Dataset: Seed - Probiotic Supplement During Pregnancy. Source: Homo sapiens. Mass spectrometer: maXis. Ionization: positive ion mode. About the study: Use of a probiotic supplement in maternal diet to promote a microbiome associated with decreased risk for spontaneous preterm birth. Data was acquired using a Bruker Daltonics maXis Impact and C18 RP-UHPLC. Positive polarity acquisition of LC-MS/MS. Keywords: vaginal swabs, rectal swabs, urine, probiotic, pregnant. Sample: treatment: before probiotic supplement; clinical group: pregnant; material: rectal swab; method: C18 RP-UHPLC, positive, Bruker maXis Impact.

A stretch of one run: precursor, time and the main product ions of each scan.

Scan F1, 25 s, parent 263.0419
200.1255  1000
182.1157  230
246.1285  207
156.9781  203
86.0938  193
201.1292  171
87.0309  169
174.9894  150
131.0557  141
128.1043  135
110.9724  131
228.1203  122
98.0927  108
163.0252  97
144.0637  92
110.0965  81
144.9569  70
129.1112  66
218.1346  64
229.1215  60
83.0477  59
88.0343  57

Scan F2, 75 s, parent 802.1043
181.0812  1000
183.0971  235
182.0847  115
644.0106  57

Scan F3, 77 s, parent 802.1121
181.0812  1000
183.0966  204
182.0852  113
644.0153  50

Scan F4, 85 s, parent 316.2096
149.0576  1000
105.0318  467
216.1202  402
159.0642  241
316.2111  132
106.0337  121
176.0884  101
217.1249  59
77.0381  54
174.9001  54
99.0395  51
150.0595  47
85.0624  43

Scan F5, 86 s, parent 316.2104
149.0578  1000
216.1203  648
105.0314  585
159.0628  297
316.2119  157
150.0620  122
115.0343  96
126.0535  59
176.0874  56
99.0418  47
85.0637  43

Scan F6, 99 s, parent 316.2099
216.1206  1000
149.0578  784
159.0630  585
105.0308  378
316.2092  220
102.0902  154
150.0617  135
176.0893  135
99.0410  127
217.1249  121
115.0369  96
123.1141  83
144.0630  73
126.0539  69
85.0613  66
160.0679  50

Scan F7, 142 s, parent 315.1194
149.0580  1000
105.0315  550
102.0898  138
150.0600  68
106.0351  55

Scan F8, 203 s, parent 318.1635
270.2050  1000
149.0555  870
150.0584  827
252.1916  377

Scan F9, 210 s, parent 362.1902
362.1895  1000
137.0588  139
314.2285  131
163.0222  127
91.0544  115

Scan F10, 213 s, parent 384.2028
384.2032  1000
149.0583  56
233.0672  51
167.0667  39
245.0658  38
144.0785  37
381.2157  35

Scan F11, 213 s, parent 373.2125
135.1139  1000
193.1568  747
109.0992  629
175.1448  476
211.1666  382
227.0545  267
245.0653  248
151.1457  245
133.0990  243
123.0784  230
119.0838  208
137.0933  208
149.1305  141
95.0838  135
136.1162  111
209.0450  103
151.1094  100
121.0992  96
89.0570  93
123.1148  82
194.1577  78
107.0804  75

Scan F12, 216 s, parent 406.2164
406.2155  1000
403.2092  49
403.7126  36
174.0688  27
404.2112  26

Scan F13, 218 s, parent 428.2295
428.2287  1000
233.0664  26
218.0959  21
425.2548  21
232.0685  20
425.2193  18
425.7219  17
426.2458  17
196.0809  16
89.0603  15
133.0828  14
141.0866  14
180.0991  13
177.1088  12

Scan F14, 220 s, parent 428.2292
428.2286  1000
133.0825  101
105.0322  74
249.1159  63
425.7217  63

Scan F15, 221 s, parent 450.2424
450.2417  1000
447.2347  64
233.0722  23
89.0554  22
225.1420  22
163.0720  15
305.1624  14
447.7409  13

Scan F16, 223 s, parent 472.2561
472.2559  1000
260.1467  42
469.2440  31
469.7472  12
279.1402  9
177.1078  8
447.2253  7
261.1072  7

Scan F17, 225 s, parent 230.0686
160.9891  1000
105.0317  823
178.9999  761
197.0104  484
149.0577  311
215.0211  219
147.9811  140
145.0154  118
161.9924  92
165.9918  87
77.0365  82
100.9888  70
116.9995  64
163.0258  54
106.0347  54
184.0032  49
180.0025  45

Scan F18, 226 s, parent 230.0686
160.9896  1000
105.0320  831
178.9999  766
197.0107  476
149.0581  287
215.0215  192
147.9814  136
145.0155  113
165.9922  109
77.0369  97
100.9891  88
161.9921  80
106.0349  71
184.0017  65
163.0265  61
180.0042  55
116.9990  46
198.0131  41

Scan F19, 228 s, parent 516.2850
516.2846  1000
307.1882  72
135.1155  61
233.0796  46
193.1585  42
211.1700  32
307.1146  30
133.1006  29
337.1063  29
133.0821  24
89.0567  24
303.1203  22
305.1311  19
307.1501  16
175.1488  15
153.1232  14
335.1805  14
109.0996  13
145.0465  12
151.1192  12
234.0800  12
197.0095  12

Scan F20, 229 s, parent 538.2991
538.2994  1000
535.2900  25
133.0845  9
536.2984  8
337.1008  8
86.0951  6
535.7916  6
166.0895  6
331.1459  6
230.0707  5
277.0907  5

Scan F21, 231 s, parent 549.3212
337.1061  1000
233.0791  195
338.1106  190
133.0844  179
89.0590  166
177.1138  90
144.0744  66
166.0897  59
339.1107  43

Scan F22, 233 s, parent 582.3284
582.3267  1000
579.8194  17
579.3330  12
355.0480  12
89.0575  11
277.1010  7
177.1077  6
333.0647  6
337.1016  5
133.0849  5
233.0740  5
267.1613  5

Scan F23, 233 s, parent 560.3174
333.0642  1000
560.3103  945
249.1476  231
133.0854  202
277.1053  193
337.1051  193
334.0691  183
89.0604  142
335.1843  113
177.1095  110
367.0439  102
355.0466  89
385.0492  85
159.1113  82
335.0682  82
333.1682  77
351.1844  77
124.0787  70
87.0312  63
337.0759  58
338.1121  56
233.0835  54

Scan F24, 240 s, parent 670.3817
670.3820  1000
177.1128  66
133.0849  49
237.1003  22

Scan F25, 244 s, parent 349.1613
347.1796  1000
153.0875  699
149.0551  673
105.0299  622
173.0588  461
331.1822  461

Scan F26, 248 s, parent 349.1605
349.1603  1000
347.1819  36
261.1047  35
249.1419  28
333.1976  25
125.0954  22

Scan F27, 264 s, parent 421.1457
421.1450  1000
125.0940  269
157.0823  267
213.1107  241
419.2408  210
171.0990  196
231.1223  178
227.1253  167
147.0445  121
149.0592  116
245.1354  115
139.0738  98
97.0992  96
83.0834  95
191.0644  94
111.0773  83
419.1984  79
305.0937  61
232.1276  56
105.0291  51

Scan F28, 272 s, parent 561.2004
323.0786  1000
295.0832  413
341.0888  294
160.9892  229
261.1076  224
313.0934  208
178.9989  205
277.0729  202
324.0822  189
197.0099  127
215.0208  87
262.1106  79
278.0755  48
296.0880  46
314.0966  41

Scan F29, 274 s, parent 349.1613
349.1600  1000
137.0213  163
233.0768  130
181.0472  110
149.0582  101
347.1444  65
131.0837  47
191.9437  47
95.0831  45
195.0332  45
347.1926  45

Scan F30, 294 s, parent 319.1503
319.1493  1000
197.1123  155

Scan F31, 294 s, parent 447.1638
149.0578  1000
149.0204  262
105.0306  175
150.0607  97

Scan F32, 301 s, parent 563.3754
563.3761  1000
353.0984  158
354.0991  39
561.3356  36
233.0761  28
385.3164  10
261.1067  9
121.0259  7
445.2516  7

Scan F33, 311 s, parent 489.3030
489.3004  1000
263.1228  61
487.2623  51
160.9892  43
277.1755  39

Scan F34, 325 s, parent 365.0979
365.0981  1000
363.2131  83
105.0323  44
171.1204  40

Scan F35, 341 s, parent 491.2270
334.0949  1000
149.0578  708
475.1069  468
105.0315  437
371.0800  200
476.1104  133
335.0975  120
160.9893  117
267.0528  84
249.0422  83
179.0001  80
150.0612  75
389.0902  61
197.0107  58
372.0832  41

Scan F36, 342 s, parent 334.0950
149.0578  1000
105.0316  678
160.9892  354
178.9997  245
197.0103  167
150.0614  100
215.0215  74
249.0423  56
106.0354  53
267.0521  44

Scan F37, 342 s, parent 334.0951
149.0578  1000
105.0316  786
160.9892  394
178.9999  308
197.0103  194
150.0612  96
215.0214  79
106.0350  57
249.0418  52
267.0528  48

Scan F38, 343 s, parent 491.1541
334.0952  1000
149.0579  810
105.0316  523
475.1066  516
371.0800  207
476.1101  138
160.9893  137
335.0981  107
179.0000  107
267.0533  99
249.0422  88
197.0108  80
150.0613  78
389.0905  65
106.0351  43
372.0836  42
285.0641  41

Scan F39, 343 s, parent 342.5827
105.0318  1000
149.0578  715
265.0131  157
220.9875  140
238.9982  115
106.0346  113
212.9826  106
194.9718  95
283.0244  92
204.9669  89
150.0609  69
182.9717  62
77.0367  61
176.9978  57
196.9512  51
81.0316  49

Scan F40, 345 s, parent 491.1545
334.0955  1000
149.0578  949
105.0316  699
475.1076  460
371.0789  228
476.1097  191
160.9888  186
179.0006  171
267.0529  137
335.0986  97
150.0604  88
215.0190  86
197.0100  74
389.0887  73
106.0346  62
249.0426  53
285.0650  50
273.0732  48
477.1125  46
372.0820  45
345.0667  41
327.0552  41

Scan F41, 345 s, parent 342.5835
105.0318  1000
149.0576  741
220.9872  221
160.9884  133
178.9995  125
106.0359  116
212.9800  108
283.0258  102
265.0145  92
77.0360  78
194.9725  74
204.9675  74
132.9714  73
238.9994  72
163.0717  56
150.9814  55
176.9977  45
151.0648  43
164.0771  42
340.1138  41

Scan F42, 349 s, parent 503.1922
149.0580  1000
105.0315  143
150.0614  119
193.0836  44

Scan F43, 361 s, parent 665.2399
351.1211  1000
337.1048  805
663.4329  779
352.1228  204
338.1088  165
335.1261  56

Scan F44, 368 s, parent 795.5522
795.5520  1000
407.1816  24
408.1897  18
337.1029  16
792.4709  11
793.9700  10
792.9568  7

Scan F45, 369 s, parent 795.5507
795.5507  1000
792.9810  19
793.4837  18
337.1017  15
353.1773  12
793.9604  11
792.4726  10

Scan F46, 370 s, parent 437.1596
266.2848  1000
284.2956  247
267.2876  174
437.1563  77
155.0094  68
364.2628  63
285.3018  57
420.2910  56

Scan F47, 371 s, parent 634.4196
365.1376  1000
154.0859  608
142.0859  310
454.3552  228
366.1404  178
632.3837  171
632.8768  139
172.0986  135
436.3450  116
124.0738  95
455.3603  91
155.0852  48
437.3440  48
94.0615  47
163.0728  47
400.3152  44
631.3992  44

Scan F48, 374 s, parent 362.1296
105.0318  1000
163.0751  387
160.9904  355
178.9997  180
106.0338  110
215.0209  98
197.0085  83

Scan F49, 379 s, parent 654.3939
654.3914  1000
365.1382  96
652.3887  64
652.7212  57
652.0507  44
133.0843  35
89.0584  28
177.1088  22
247.2043  21
407.2145  19
163.0770  17
291.2321  17
451.2325  16
144.0732  15
243.1199  15
274.8538  12
339.1759  12
184.0730  12
651.3090  11
165.0893  11
393.2091  11
626.0184  11

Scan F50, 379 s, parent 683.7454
365.1383  1000
683.7406  922
366.1419  403
339.1607  249
163.0739  151
338.1111  89
511.2668  80
337.1085  78
367.1440  76
243.0605  70
511.7704  63
681.4086  61
142.9367  48
340.1646  41

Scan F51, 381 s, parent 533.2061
163.0750  1000
503.1431  847
105.0325  836
362.1300  488
399.1154  345
381.1041  340
504.1465  252
301.1107  229
521.1526  159
160.9909  132
164.0783  115
179.0016  104
400.1196  83
106.0359  76
382.1077  74
197.0126  69
363.1318  66
149.0593  65
505.1487  53
240.0916  51
522.1557  47

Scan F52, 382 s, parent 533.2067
163.0751  1000
503.1432  927
105.0326  832
362.1303  588
381.1047  402
399.1155  349
504.1469  294
301.1111  284
521.1537  135
179.0012  127
164.0786  110
160.9914  110
382.1077  92
363.1339  89
400.1190  83
197.0121  76
505.1494  73
522.1570  54
106.0363  48
240.0919  46
277.0774  40

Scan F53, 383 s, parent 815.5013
815.4995  1000
133.0850  33
812.4896  28
812.9960  23
89.0584  18
177.1121  17
813.4891  16
291.2344  13
247.2052  13
365.1426  10
813.9985  7
102.0669  6
475.0425  5

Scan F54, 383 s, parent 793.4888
793.4858  1000
133.0851  37
790.9791  35
790.4770  34
177.1117  20
89.0592  20
247.2072  18
291.2350  18
791.4762  17
365.1392  14
124.0803  9
146.0935  8
121.0644  8
165.0918  8
155.1000  6
102.0666  5
455.2307  5

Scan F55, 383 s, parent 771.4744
771.4720  1000
427.1107  240
365.1397  133
133.0858  53
428.1147  52
445.1218  44
768.4636  40
768.9656  38
163.0751  27
247.2067  26
399.1160  25
366.1428  23
291.2354  22
89.0584  21
177.1112  19
769.4664  19
381.1062  19
433.0548  13
124.0802  12
429.1148  11
165.0913  10
446.1245  10

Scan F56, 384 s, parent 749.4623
749.4586  1000
746.4526  34
133.0852  34
746.9534  25
89.0588  18
177.1127  16
247.2067  15
291.2343  15
124.0799  10
121.0638  10
747.4582  9
707.2990  8
165.0915  7
102.0661  7
146.0932  6
147.0805  5
747.9593  5
365.1394  5

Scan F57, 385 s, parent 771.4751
771.4716  1000
365.1388  86
427.1106  84
133.0857  24
445.1207  22
768.4606  21
428.1136  20
768.9644  20
366.1435  15
89.0588  15
247.2073  13
177.1128  13
769.4686  10
399.1172  9
291.2322  9
163.0743  7
381.1048  7
769.9720  6
165.0896  6
305.0736  5
102.0664  5
121.0642  5

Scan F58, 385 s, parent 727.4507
727.4449  1000
133.0853  24
724.4343  18
724.9381  17
89.0589  14
177.1123  14
247.2061  12
291.2331  10
725.4421  8
121.0642  7
124.0805  7
155.0988  5

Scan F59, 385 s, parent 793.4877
793.4855  1000
365.1388  33
455.2298  31
133.0849  27
727.4453  16
790.9745  14
727.9470  13
790.4748  11
735.4240  10
177.1133  9
749.9604  9
247.2042  9
89.0592  9
791.4930  9
749.4595  8
124.0809  7
735.9355  6
728.4514  6
144.0785  6
166.0902  6
617.8737  5
121.0655  5

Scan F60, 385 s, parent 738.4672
705.4315  1000
705.9332  812
706.4346  357
735.4324  333
735.9340  228
133.0855  191
144.0759  184
713.9163  184
713.4138  175
407.2072  142
247.2060  140
451.2375  139
89.0586  132
495.2628  128
706.9346  127
736.4349  120
166.0893  109
291.2340  107
177.1113  104
736.9383  73
365.1423  69
734.9370  64

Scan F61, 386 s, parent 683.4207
683.4189  1000
133.0856  16
680.4083  11
680.9104  10
247.2068  8
365.1385  7
177.1120  7
291.2349  7
89.0587  6
366.1425  6
121.0645  5

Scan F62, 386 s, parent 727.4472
727.4460  1000
133.0862  17
89.0585  11
724.4399  10
177.1148  8
661.4050  7
724.9418  7
247.2064  7
661.9070  7
683.4243  6
291.2316  6

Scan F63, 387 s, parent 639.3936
639.3914  1000
133.0855  24
636.3810  19
177.1125  14
89.0589  14
247.2072  13
291.2341  11
636.8861  10
121.0644  9
596.3386  9
165.0913  8
124.0805  8
147.0802  6
102.0669  6
343.2249  6
637.3842  5
